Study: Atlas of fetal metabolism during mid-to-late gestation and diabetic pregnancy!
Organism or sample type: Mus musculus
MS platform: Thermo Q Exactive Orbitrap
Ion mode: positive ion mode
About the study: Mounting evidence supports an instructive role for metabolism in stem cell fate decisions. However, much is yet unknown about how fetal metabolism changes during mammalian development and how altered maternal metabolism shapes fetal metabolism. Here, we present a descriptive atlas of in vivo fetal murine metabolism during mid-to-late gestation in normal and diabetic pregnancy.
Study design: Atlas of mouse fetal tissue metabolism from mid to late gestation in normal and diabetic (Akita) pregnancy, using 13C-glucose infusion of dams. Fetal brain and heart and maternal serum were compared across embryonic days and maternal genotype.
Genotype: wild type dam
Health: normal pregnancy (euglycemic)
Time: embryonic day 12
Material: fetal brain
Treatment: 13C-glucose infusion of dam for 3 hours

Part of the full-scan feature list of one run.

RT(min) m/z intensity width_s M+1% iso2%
9.20 705.9382 2.3e4 29 - -
9.20 332.0530 2.2e4 26 - -
9.20 618.4483 2.2e4 29 - -
9.20 286.0282 2.1e4 19 - -
9.20 284.0218 1.9e4 13 - -
9.20 280.0697 1.6e4 16 - -
9.20 276.0738 1.5e4 13 - -
9.20 213.0637 1.5e4 64 - -
9.20 104.0591 1.5e4 45 - -
9.20 265.0499 1.4e4 13 - -
9.20 95.0608 1.2e4 357 - -
9.20 441.1098 1.2e4 13 - -
9.20 478.8338 1.2e4 13 - -
9.20 285.0249 1.1e4 16 - -
9.25 171.0051 9.1e4 20 - -
9.25 212.0642 7.4e4 32 - -
9.25 500.0221 5.2e4 23 21 -
9.25 174.0152 4.6e4 20 - -
9.25 188.0316 3.7e4 16 - -
9.25 273.0363 3.3e4 23 32 -
9.25 192.9872 3.1e4 13 - -
9.25 618.3237 2.6e4 42 - -
9.25 198.9432 2.5e4 26 - -
9.25 219.0973 2.4e4 16 - -
9.25 329.0042 2.2e4 406 - -
9.25 191.0418 2.0e4 13 - -
9.25 313.0286 1.6e4 16 - -
9.25 338.9012 1.6e4 19 - -
9.25 321.0575 1.5e4 29 - -
9.25 276.0465 1.3e4 13 - -
9.25 380.8571 1.1e4 16 - -
9.25 482.9951 1.1e4 16 - -
9.31 190.1071 2.0e5 390 - -
9.31 231.0107 1.7e5 16 - -
9.31 142.9480 4.5e4 29 - -
9.31 338.0143 3.8e4 16 - -
9.31 347.1665 2.9e4 19 - -
9.31 706.2246 2.6e4 32 - -
9.31 408.1060 2.4e4 19 - -
9.31 291.0470 2.3e4 19 - -
9.31 346.1238 1.6e4 13 - -
9.31 262.1431 1.2e4 22 - -
9.31 195.0649 1.1e4 68 - -
9.31 264.1587 9.1e3 39 - -
9.36 333.0590 1.5e5 19 10 -
9.36 212.0587 1.4e5 45 - -
9.36 292.1326 1.1e5 19 - -
9.36 316.0324 9.6e4 19 - -
9.36 293.1360 8.2e4 16 32 -
9.36 589.0432 4.9e4 16 - -
9.36 246.9846 4.2e4 19 - -
9.36 428.0783 3.8e4 19 - -
9.36 595.0631 2.9e4 13 - -
9.36 303.0468 2.4e4 32 - -
9.36 298.0221 2.2e4 19 - -
9.36 591.0503 2.0e4 13 - -
9.36 319.1602 1.9e4 13 - -
9.36 198.1122 1.4e4 134 - -
9.36 201.1121 1.3e4 67 - -
9.36 174.1276 9.6e3 19 - -
9.42 587.0976 1.7e5 19 56 -
9.42 586.0942 1.7e5 19 - -
9.42 589.1043 9.7e4 19 - -
9.42 186.0160 5.4e4 19 - -
9.42 618.1983 4.8e4 42 - -
9.42 212.1359 4.1e4 83 - -
9.42 337.1709 3.8e4 19 - -
9.42 365.1296 1.8e4 16 - -
9.42 595.1242 1.7e4 13 - -
9.42 284.1963 1.4e4 58 - -
9.42 408.0184 1.4e4 19 - -
9.42 205.1181 1.3e4 29 - -
9.42 212.1489 1.2e4 32 - -
9.42 250.0377 1.0e4 29 - -
9.47 212.0142 2.1e5 13 - -
9.47 212.0864 1.6e5 159 - -
9.47 427.0944 6.9e4 19 - -
9.47 605.9784 3.8e4 25 - -
9.47 343.1912 3.4e4 16 - -
9.47 366.0957 3.3e4 16 - -
9.47 649.0208 3.0e4 22 - -
9.47 309.1649 3.0e4 19 - -
9.47 333.0856 2.8e4 80 - -
9.47 725.9245 2.8e4 25 - -
9.47 380.1906 2.5e4 388 - -
9.47 315.1850 2.4e4 16 - -
9.47 214.9707 2.4e4 48 - -
9.47 221.9925 1.8e4 13 - -
9.47 189.1230 1.3e4 74 - -
9.47 97.0281 1.2e4 16 - -
9.47 226.1072 1.2e4 117 - -
9.47 183.1017 8.9e3 22 - -
9.52 348.0695 6.4e4 22 - -
9.52 252.1436 6.4e4 605 - -
9.52 205.1545 5.3e4 19 - -
9.52 228.1227 4.2e4 127 - -
9.52 318.1765 2.9e4 12 - -
9.52 538.0823 2.3e4 16 - -
9.52 193.1332 2.1e4 140 - -
9.52 737.9926 2.0e4 16 - -
9.52 719.0893 1.7e4 28 - -
9.52 993.7031 1.4e4 22 - -
9.52 421.1992 1.2e4 16 - -
9.52 277.1987 1.0e4 32 - -
9.52 370.2330 8.8e3 32 - -
9.52 318.1542 8.8e3 32 - -
9.57 139.0177 2.1e5 35 - -
9.57 546.9979 1.6e5 22 30 13
9.57 212.0109 1.6e5 41 - -
9.57 212.1053 1.6e5 131 - -
9.57 256.1649 1.3e5 585 15 -
9.57 621.4434 1.3e5 28 - -
9.57 136.0616 1.2e5 71 - -
9.57 710.0769 1.2e5 28 - -
9.57 621.3176 1.1e5 48 - -
9.57 574.0076 1.0e5 22 47 -
9.57 621.1925 1.0e5 25 65 -
9.57 212.1032 1.0e5 80 - -
9.57 621.5683 1.0e5 25 - -
9.57 180.0605 9.3e4 16 - -
9.57 627.9476 9.0e4 32 33 19
9.57 400.2433 8.7e4 445 - -
9.57 364.0643 7.4e4 19 21 -
9.57 135.0481 7.3e4 16 - -
9.57 576.0147 7.2e4 22 34 -
9.57 180.0442 6.7e4 32 - -
9.57 586.9752 6.4e4 25 - -
9.57 230.1397 6.0e4 317 16 -
9.57 710.3633 5.7e4 35 - -
9.57 97.9917 5.0e4 48 - -
9.57 212.0530 4.2e4 98 - -
9.57 383.2166 4.1e4 230 29 -
9.57 313.1748 4.0e4 321 - -
9.57 532.9795 3.8e4 19 - -
9.57 212.1392 3.6e4 22 - -
9.57 159.0398 3.5e4 13 - -
9.57 567.9684 3.3e4 28 - -
9.57 589.0082 3.3e4 19 - -
9.57 534.9860 3.1e4 16 - -
9.57 621.9443 2.7e4 22 - -
9.57 528.0379 2.6e4 16 - -
9.57 827.9213 2.6e4 25 142 -
9.57 425.0449 2.5e4 29 - -
9.57 260.0527 2.3e4 22 - -
9.57 246.1331 2.2e4 162 - -
9.57 590.9873 2.1e4 19 - -
9.57 244.1174 2.1e4 121 - -
9.57 427.0519 2.0e4 25 - -
9.57 136.0563 1.7e4 13 - -
9.57 590.0288 1.6e4 19 - -
9.57 337.1235 1.5e4 26 - -
9.57 426.0481 1.4e4 19 - -
9.57 182.0235 1.4e4 22 - -
9.57 410.1832 1.3e4 19 - -
9.57 206.1022 1.1e4 127 - -
9.57 362.1187 1.1e4 16 - -
9.57 202.1070 1.0e4 174 - -
9.63 212.1745 1.3e5 13 10 -
9.63 710.2199 9.1e4 45 - -
9.63 709.7903 8.3e4 41 - -
9.63 136.0514 6.0e4 19 - -
9.63 621.8189 3.8e4 32 - -
9.63 280.1133 2.5e4 22 - -
9.63 545.9494 2.4e4 22 - -
9.63 199.0325 2.2e4 22 - -
9.63 137.0548 2.0e4 13 - -
9.63 438.1167 1.7e4 13 - -
9.63 195.9768 1.7e4 19 - -
9.63 768.0309 1.5e4 13 - -
9.63 281.1168 1.5e4 13 - -
9.63 145.0970 1.4e4 64 - -
9.63 118.0687 1.4e4 243 - -
9.63 647.9343 1.3e4 28 - -
9.63 128.0706 1.3e4 118 - -
9.63 224.1279 1.3e4 288 - -
9.63 628.0018 9.2e3 13 - -
9.63 217.1793 9.2e3 48 - -
9.68 278.0630 1.6e5 19 - -
9.68 242.6414 1.3e5 19 20 -
9.68 709.9334 1.2e5 32 - -
9.68 261.0366 9.7e4 19 29 28
9.68 284.0831 8.5e4 19 - -
9.68 281.0731 6.8e4 19 31 26
9.68 212.0811 6.2e4 136 - -
9.68 279.0663 5.7e4 19 - -
9.68 319.1128 5.6e4 16 - -
9.68 212.1150 5.4e4 58 - -
9.68 225.0156 4.7e4 19 - -
9.68 280.0699 4.6e4 19 - -
9.68 709.6473 4.3e4 25 67 -
9.68 267.0564 4.2e4 19 - -
9.68 710.5065 3.8e4 28 - -
9.68 621.0663 2.9e4 32 52 -
9.68 249.0460 2.2e4 16 - -
9.68 750.0677 2.0e4 22 - -
9.68 228.0258 1.9e4 16 - -
9.68 258.6624 1.7e4 32 - -
9.68 417.1611 1.4e4 13 - -
9.68 226.0187 1.3e4 13 - -
9.68 643.9252 1.3e4 22 - -
9.68 200.0356 1.2e4 13 - -
9.73 277.1024 1.2e5 16 - -
9.73 744.0813 7.6e4 19 25 -
9.73 551.9515 6.4e4 29 36 -
9.73 228.1954 5.5e4 540 - -
9.73 828.0887 3.1e4 35 95 -
9.73 283.0183 2.7e4 22 - -
9.73 372.5441 2.6e4 19 - -
9.73 649.9286 2.4e4 22 - -
9.73 289.0384 1.9e4 16 - -
9.73 394.1884 1.1e4 147 - -
9.73 284.2943 1.1e4 48 - -
9.73 137.0649 9.2e3 19 - -
9.78 212.1768 1.8e5 124 8 -
9.78 290.1452 4.4e4 26 - -
9.78 221.1489 3.4e4 32 - -
9.78 247.0933 2.4e4 48 - -
9.78 351.0679 1.9e4 13 - -
9.78 386.2306 1.7e4 19 - -
9.78 567.9300 1.5e4 26 - -
9.78 139.0501 1.4e4 399 - -
9.78 828.7559 1.2e4 35 - -
9.78 170.1287 1.1e4 36 - -
9.78 173.1283 1.0e4 41 - -
9.78 360.1395 9.0e3 16 - -
9.78 426.9905 8.4e3 25 - -
9.84 131.1179 1.5e5 26 18 -
9.84 276.1549 1.5e5 26 - -
9.84 212.1316 6.4e4 29 - -
9.84 133.1245 6.0e4 22 - -
9.84 516.1847 4.2e4 16 - -
9.84 265.0556 3.1e4 26 - -
9.84 655.1683 2.1e4 19 - -
9.84 322.1235 1.8e4 16 - -
9.89 475.2026 9.9e4 19 25 -
9.89 350.1549 8.4e4 16 - -
9.89 336.1393 7.9e4 16 - -
9.89 142.9480 5.0e4 22 - -
9.89 488.1629 4.3e4 13 - -
9.89 287.0868 3.3e4 13 - -
9.89 349.0622 2.1e4 13 - -
9.89 218.9839 1.9e4 70 - -
9.89 206.0550 1.6e4 39 - -
9.89 340.0273 1.2e4 13 - -
9.89 270.1807 1.1e4 38 - -
9.95 343.0531 1.8e5 19 15 -
9.95 538.1668 1.5e5 19 20 -
9.95 404.0245 1.1e5 23 - -
9.95 340.0800 8.0e4 16 - -
9.95 192.0501 5.5e4 19 - -
9.95 290.0976 4.3e4 22 - -
9.95 187.0001 3.9e4 22 - -
9.95 342.2013 3.2e4 81 - -
9.95 235.0798 2.8e4 39 - -
9.95 203.0063 2.3e4 42 - -
9.95 190.0100 2.2e4 16 - -
9.95 204.0269 2.1e4 19 - -
9.95 332.0371 2.1e4 13 - -
9.95 317.1535 1.0e4 33 - -
9.95 353.1135 9.3e3 13 - -
10.00 231.0372 6.2e4 16 - -
10.00 214.0106 5.8e4 16 - -
10.00 262.1387 3.8e4 16 - -
10.00 366.1500 3.2e4 23 - -
10.00 395.0857 3.1e4 16 - -
10.00 172.0966 2.4e4 567 - -
10.00 116.0344 2.0e4 13 - -
10.00 218.1496 1.7e4 33 - -
10.00 156.0699 1.2e4 22 - -
10.00 156.0553 1.2e4 29 - -
10.00 253.1795 8.8e3 39 - -
10.05 250.0504 1.3e5 26 8 -
10.05 147.1126 8.5e4 23 - -
10.05 399.1437 5.9e4 26 - -
10.05 74.0970 3.8e4 36 - -
10.05 176.0915 2.8e4 90 - -
10.05 321.1283 2.3e4 20 - -
10.05 291.0817 2.1e4 13 - -
10.05 306.9356 2.1e4 16 - -
10.05 332.1849 1.4e4 118 - -
10.05 89.1078 1.3e4 23 - -
10.05 118.1203 1.2e4 218 - -
10.05 220.1817 8.9e3 360 - -
10.05 126.0219 8.5e3 26 - -
10.05 245.1490 7.1e3 36 - -
10.11 79.0218 1.5e5 144 - -
10.11 669.0776 1.3e5 16 50 60
10.11 212.0599 1.1e5 56 - -
10.11 308.5878 8.9e4 16 - -
10.11 919.2336 6.3e4 10 82 -
10.11 651.1105 6.2e4 23 35 32
10.11 238.0374 6.2e4 20 - -
10.11 930.2231 5.0e4 16 92 -
10.11 824.2454 3.9e4 20 52 -
10.11 146.1650 3.9e4 20 - -
10.11 212.1387 3.8e4 20 - -
10.11 237.1956 3.4e4 548 - -
10.11 235.1170 3.2e4 593 - -
10.11 484.1156 3.2e4 16 - -
10.11 70.5706 2.9e4 20 - -
10.11 153.2877 2.4e4 16 - -
10.11 754.1766 2.0e4 16 - -
10.11 339.1396 1.9e4 16 - -
10.11 980.2107 1.7e4 13 - -
10.11 877.6418 1.6e4 13 - -
10.11 941.7144 1.5e4 13 - -
10.11 439.2099 1.5e4 16 - -
10.11 691.1342 1.4e4 13 - -
10.11 104.0594 1.2e4 72 - -
10.11 183.1015 9.4e3 246 - -
10.11 180.1017 8.4e3 40 - -
10.11 84.0441 8.1e3 20 - -
10.16 537.0977 1.1e5 16 54 -
10.16 382.1996 5.2e4 33 - -
10.16 372.0446 3.9e4 16 - -
10.16 104.1170 2.8e4 27 - -
10.16 322.0763 2.0e4 13 - -
10.16 632.1311 1.9e4 13 - -
10.16 367.1451 1.7e4 20 - -
10.16 349.1348 1.6e4 30 - -
10.16 571.5648 1.6e4 16 - -
10.16 143.1178 1.2e4 20 - -
10.16 240.1705 1.1e4 46 - -
10.16 274.1756 9.1e3 20 - -
10.21 212.0152 1.4e5 13 - -
10.21 355.0180 8.8e4 20 - -
10.21 277.1023 7.2e4 16 20 -
10.21 746.0965 7.1e4 20 29 -
10.21 590.0881 5.5e4 20 33 -
10.21 657.1228 5.2e4 23 20 -
10.21 556.1369 2.5e4 13 - -
10.21 203.2261 2.3e4 23 - -
10.21 376.9998 1.4e4 13 - -
10.21 118.0525 1.0e4 20 - -
10.21 171.0530 1.0e4 26 - -
10.27 104.0782 1.2e5 17 8 -
10.27 273.1473 1.1e5 23 - -
10.27 612.1261 1.0e5 20 - -
10.27 203.1820 3.8e4 20 - -
10.27 203.0717 2.9e4 20 - -
10.27 467.9958 2.5e4 20 - -
10.27 188.1154 2.5e4 13 - -
10.27 301.1517 2.2e4 14 - -
10.27 203.1394 2.2e4 13 - -
10.27 300.1912 2.0e4 20 - -
10.27 212.1194 1.9e4 57 - -
10.27 158.1286 9.2e3 14 - -
10.27 634.1075 8.1e3 13 - -
10.33 263.0868 2.0e5 17 13 -
10.33 711.1250 1.8e5 14 28 17
10.33 308.0903 1.1e5 51 13 -
10.33 733.1066 7.3e4 17 26 -
10.33 204.1472 4.2e4 20 - -
10.33 104.1026 4.0e4 30 - -
10.33 245.0763 3.1e4 14 - -
10.33 168.9895 1.2e4 13 - -
10.33 160.1330 1.0e4 127 - -
10.38 104.0789 1.9e5 27 5 -
10.38 104.1188 1.7e5 24 - -
10.38 104.1109 1.2e5 24 - -
10.38 104.1101 1.1e5 24 - -
10.38 248.0759 1.0e5 20 - -
10.38 104.0964 9.6e4 34 - -
10.38 142.9384 8.7e4 17 - -
10.38 249.0713 5.1e4 20 - -
10.38 104.0929 3.9e4 24 - -
10.38 106.1114 3.4e4 27 - -
10.38 104.1132 2.6e4 20 - -
10.38 262.8873 2.1e4 13 - -
10.38 164.9203 2.0e4 17 - -
10.38 244.0230 1.8e4 13 - -
10.38 198.9430 1.5e4 20 - -
10.38 164.0080 1.4e4 30 - -
10.38 340.0270 1.2e4 27 - -
10.44 104.1351 1.8e5 20 6 -
10.44 105.1043 5.4e4 27 - -
10.44 137.9830 3.6e4 17 - -
10.44 104.1145 3.5e4 24 - -
10.44 104.1011 3.0e4 20 - -
10.44 148.0966 2.0e4 85 - -
10.44 176.9613 2.0e4 23 - -
10.44 529.9867 1.4e4 61 - -
10.44 193.9879 8.1e3 17 - -
10.49 104.0949 1.3e5 24 - -
10.49 104.1119 4.1e4 27 - -
10.49 621.9389 2.9e4 13 - -
10.49 104.1219 2.4e4 24 - -
10.49 212.0766 2.2e4 33 - -
10.49 290.0718 9.7e3 24 - -
10.55 104.0994 2.0e4 34 - -
10.55 509.9677 1.5e4 27 - -
10.55 526.9802 1.3e4 27 - -
10.55 262.1431 1.2e4 271 - -
10.55 397.1644 1.1e4 33 - -
10.55 626.9014 9.7e3 30 - -
10.55 264.0532 8.0e3 27 - -
10.61 523.9706 1.5e5 23 32 14
10.61 444.0305 1.3e5 23 20 10
10.61 506.9571 1.2e5 27 20 13
10.61 505.0112 1.1e5 23 53 -
